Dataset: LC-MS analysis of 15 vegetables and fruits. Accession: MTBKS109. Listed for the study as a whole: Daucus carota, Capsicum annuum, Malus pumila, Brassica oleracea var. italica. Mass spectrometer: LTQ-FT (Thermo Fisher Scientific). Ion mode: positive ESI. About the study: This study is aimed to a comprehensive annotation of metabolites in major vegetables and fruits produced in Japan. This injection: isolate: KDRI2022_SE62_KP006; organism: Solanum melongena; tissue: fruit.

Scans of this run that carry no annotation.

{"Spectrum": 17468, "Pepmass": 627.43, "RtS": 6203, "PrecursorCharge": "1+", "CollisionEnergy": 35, "mz": [335.24, 489.33, 611.47, 317.27, 529.46, 333.19, 503.43, 610.80, 415.19, 544.33, 612.36, 416.15, 490.50, 580.01, 515.51, 457.32, 261.15, 509.49, 336.39, 583.51, 593.28, 569.32, 319.34, 439.33, 473.46, 453.30, 195.06, 499.28], "intensity": [100, 71, 56, 35, 16, 16, 14, 12, 11, 9, 7, 7, 7, 7, 6, 4, 4, 4, 4, 4, 4, 4, 4, 3, 3, 3, 3, 3]}

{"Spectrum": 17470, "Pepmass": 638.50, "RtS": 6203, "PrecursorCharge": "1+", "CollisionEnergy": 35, "mz": [277.12, 295.15, 293.13, 589.34, 417.48, 399.52, 431.31, 571.51, 620.72, 588.66, 296.24, 607.39, 553.52, 489.42, 241.16, 449.37, 603.44, 275.23, 448.74, 259.15, 606.48, 471.40, 311.31, 278.13, 453.40, 619.88, 467.25, 435.42], "intensity": [100, 99, 18, 17, 16, 9, 9, 9, 7, 7, 6, 6, 5, 5, 4, 4, 4, 4, 4, 4, 3, 3, 3, 3, 3, 3, 3, 3]}

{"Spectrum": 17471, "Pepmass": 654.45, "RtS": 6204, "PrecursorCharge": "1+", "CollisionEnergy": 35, "mz": [622.33, 383.21, 635.54, 636.55, 369.30, 401.23, 384.26, 296.23, 355.13, 295.12, 605.32, 389.19, 215.04, 200.97, 587.52, 218.96, 277.11, 604.35, 281.21, 586.58, 407.01, 278.29, 205.05, 569.45, 333.26, 618.45, 297.16, 242.85], "intensity": [100, 49, 18, 15, 13, 11, 11, 11, 10, 10, 10, 10, 9, 9, 9, 9, 9, 8, 7, 7, 7, 6, 6, 6, 5, 5, 5, 5]}

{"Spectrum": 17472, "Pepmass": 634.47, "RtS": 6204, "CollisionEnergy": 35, "mz": [603.18, 293.20, 585.34, 275.20, 291.24, 616.57, 295.13, 277.06, 615.71, 549.29, 257.25, 567.13, 237.07, 617.53, 309.24, 273.10, 385.38, 598.20, 571.17, 574.29, 531.69, 590.60, 588.38, 576.57, 381.42, 550.80, 545.53, 591.58], "intensity": [100, 45, 42, 31, 27, 13, 10, 9, 6, 6, 5, 5, 4, 4, 4, 4, 3, 3, 3, 3, 3, 3, 3, 2, 2, 2, 2, 2]}

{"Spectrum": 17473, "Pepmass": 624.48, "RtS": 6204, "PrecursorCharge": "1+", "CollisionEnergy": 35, "mz": [373.25, 607.31, 390.92, 565.33, 538.33, 581.33, 333.19, 521.37, 593.28, 539.46, 389.13, 371.25, 537.45, 355.26, 414.01, 575.39, 579.25, 590.00, 566.42, 317.27, 594.22, 331.34, 448.96, 295.32, 608.43, 507.37, 315.19, 597.47], "intensity": [100, 35, 29, 20, 19, 17, 11, 8, 8, 7, 6, 5, 5, 5, 5, 4, 4, 4, 4, 4, 4, 3, 3, 3, 2, 2, 2, 2]}

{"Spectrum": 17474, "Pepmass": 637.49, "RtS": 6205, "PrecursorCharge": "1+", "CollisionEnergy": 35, "mz": [588.38, 295.16, 296.22, 293.21, 278.27, 277.23, 294.24, 619.37, 605.43, 570.53, 606.26, 276.09, 587.36, 275.11, 249.15, 577.33, 207.06, 591.26, 620.46, 258.27, 312.01, 387.20, 241.10, 547.26, 389.49, 221.14, 549.56, 455.46], "intensity": [100, 73, 49, 39, 37, 36, 26, 23, 18, 18, 15, 12, 8, 8, 8, 7, 6, 5, 5, 5, 4, 4, 4, 3, 3, 3, 3, 3]}

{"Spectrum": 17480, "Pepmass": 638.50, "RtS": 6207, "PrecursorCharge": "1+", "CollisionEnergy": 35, "mz": [295.15, 277.16, 293.17, 589.41, 571.46, 417.30, 489.41, 588.31, 259.22, 431.31, 449.15, 296.11, 553.49, 278.28, 607.10, 620.41, 275.12, 471.38, 399.30, 606.17, 241.16, 570.73, 453.43, 311.13, 447.50, 195.11, 279.35, 387.44], "intensity": [100, 88, 18, 17, 8, 7, 6, 6, 5, 4, 4, 4, 4, 4, 3, 3, 3, 3, 2, 2, 2, 2, 2, 2, 2, 1, 1, 1]}

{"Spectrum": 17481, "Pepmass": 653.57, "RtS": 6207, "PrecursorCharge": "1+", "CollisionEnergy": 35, "mz": [621.22, 383.17, 635.55, 277.13, 401.18, 295.15, 278.23, 296.35, 603.68, 634.66, 604.40, 333.30, 586.42, 341.21, 389.38, 201.02, 373.26, 369.36, 407.03, 636.41, 215.08, 229.19, 589.69, 241.25, 355.25, 622.25, 293.28, 617.95], "intensity": [100, 26, 20, 13, 11, 9, 9, 8, 8, 6, 6, 5, 4, 4, 4, 4, 3, 3, 3, 3, 3, 3, 3, 2, 2, 2, 2, 2]}

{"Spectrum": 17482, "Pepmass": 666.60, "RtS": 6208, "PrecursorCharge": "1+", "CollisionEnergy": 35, "mz": [618.49, 277.28, 295.18, 278.17, 604.40, 636.38, 296.16, 635.66, 649.47, 292.16, 503.94, 600.34, 294.21, 579.25, 320.27, 293.14, 307.58, 241.05, 223.18, 650.46, 397.50, 461.38, 323.33, 312.28, 337.28, 291.21, 648.58, 551.28], "intensity": [100, 92, 89, 83, 78, 69, 64, 59, 57, 50, 47, 42, 40, 39, 39, 36, 35, 34, 32, 31, 31, 30, 30, 25, 24, 24, 24, 24]}

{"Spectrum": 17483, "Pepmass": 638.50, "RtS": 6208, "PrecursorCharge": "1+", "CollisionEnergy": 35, "mz": [295.22, 277.19, 278.22, 296.25, 590.47, 621.41, 293.09, 389.32, 294.33, 572.55, 418.25, 417.32, 589.70, 607.57, 489.39, 371.27, 490.43, 449.10, 450.25, 554.74, 369.21, 259.26, 571.72, 221.07, 536.49, 387.18, 581.51, 471.35], "intensity": [100, 82, 58, 56, 23, 16, 13, 12, 11, 11, 8, 7, 7, 6, 5, 5, 5, 5, 4, 4, 4, 4, 4, 4, 3, 3, 3, 3]}

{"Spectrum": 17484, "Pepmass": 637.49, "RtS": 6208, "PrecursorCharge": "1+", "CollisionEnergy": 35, "mz": [588.49, 295.20, 293.16, 296.25, 277.15, 278.13, 294.18, 606.41, 587.45, 619.13, 276.51, 605.79, 275.27, 310.83, 619.79, 570.49, 577.28, 602.20, 463.42, 605.11, 405.39, 249.36, 260.13, 400.32, 491.27, 345.46, 419.33, 574.62], "intensity": [100, 97, 59, 54, 52, 49, 40, 23, 19, 19, 15, 15, 12, 11, 11, 9, 8, 7, 6, 6, 5, 5, 5, 4, 4, 4, 4, 4]}

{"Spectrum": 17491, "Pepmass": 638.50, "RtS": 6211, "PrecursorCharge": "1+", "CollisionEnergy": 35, "mz": [295.16, 277.19, 293.24, 589.32, 489.33, 571.30, 417.36, 471.26, 588.60, 553.52, 431.27, 275.21, 455.36, 296.22, 399.36, 259.20, 620.62, 607.31, 449.29, 606.06, 311.14, 473.28, 241.17, 278.32, 535.56, 389.26, 194.92, 387.39], "intensity": [100, 84, 15, 14, 8, 8, 8, 5, 5, 4, 3, 3, 3, 3, 3, 3, 3, 2, 2, 2, 2, 2, 2, 2, 2, 1, 1, 1]}
